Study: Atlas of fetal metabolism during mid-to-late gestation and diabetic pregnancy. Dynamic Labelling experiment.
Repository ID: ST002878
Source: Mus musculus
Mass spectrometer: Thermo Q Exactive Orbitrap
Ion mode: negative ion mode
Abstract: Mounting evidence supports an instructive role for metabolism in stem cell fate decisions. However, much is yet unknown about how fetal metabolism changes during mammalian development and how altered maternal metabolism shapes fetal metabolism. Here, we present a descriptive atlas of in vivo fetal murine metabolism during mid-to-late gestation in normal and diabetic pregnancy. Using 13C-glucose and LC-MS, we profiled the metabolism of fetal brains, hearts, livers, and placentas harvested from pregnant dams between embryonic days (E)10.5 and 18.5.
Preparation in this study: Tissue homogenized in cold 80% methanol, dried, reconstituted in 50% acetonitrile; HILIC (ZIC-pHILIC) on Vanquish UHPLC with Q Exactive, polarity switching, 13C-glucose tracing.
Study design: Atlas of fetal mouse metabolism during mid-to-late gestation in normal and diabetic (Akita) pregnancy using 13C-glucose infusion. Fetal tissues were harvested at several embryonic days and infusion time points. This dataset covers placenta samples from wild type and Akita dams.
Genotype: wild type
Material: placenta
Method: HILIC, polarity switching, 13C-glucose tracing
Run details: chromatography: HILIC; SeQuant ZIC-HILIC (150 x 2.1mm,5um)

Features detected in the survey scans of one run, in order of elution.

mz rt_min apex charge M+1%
253.0183 4.86 2.0e5 - -
98.0233 4.86 2.0e5 - -
100.0389 4.86 1.7e5 - -
880.5432 4.86 1.5e5 1 45
763.4643 4.86 1.3e5 1 36
104.0338 4.86 1.1e5 - -
278.1235 4.86 9.5e4 - -
298.0956 4.86 9.3e4 - -
529.3068 4.86 7.4e4 - -
997.6223 4.86 6.3e4 1 46
265.1219 4.86 6.2e4 - -
185.0918 4.86 5.1e4 - -
70.0284 4.86 4.2e4 - -
235.0074 4.86 3.4e4 - -
105.0444 4.86 3.2e4 - -
190.0530 4.86 3.1e4 - -
145.0500 4.86 2.9e4 - -
215.0913 4.86 2.9e4 - -
212.0585 4.86 2.8e4 - -
244.1181 4.86 2.7e4 - -
201.0869 4.86 2.6e4 - -
199.0963 4.86 2.6e4 - -
447.2081 4.86 2.5e4 - -
211.1075 4.86 2.5e4 - -
441.2410 4.86 2.4e4 - -
150.0658 4.86 2.4e4 - -
303.0870 4.86 2.1e4 - -
240.1424 4.86 2.0e4 - -
147.0414 4.86 2.0e4 - -
149.0416 4.86 2.0e4 - -
250.0560 4.86 1.9e4 - -
192.1017 4.86 1.9e4 - -
330.9973 4.86 1.7e4 - -
195.0497 4.86 1.7e4 - -
153.0906 4.86 1.4e4 - -
277.0725 4.86 1.4e4 - -
99.0185 4.86 1.4e4 - -
141.0735 4.86 1.2e4 - -
119.0335 4.91 2.0e5 - -
322.0590 4.91 2.0e5 - -
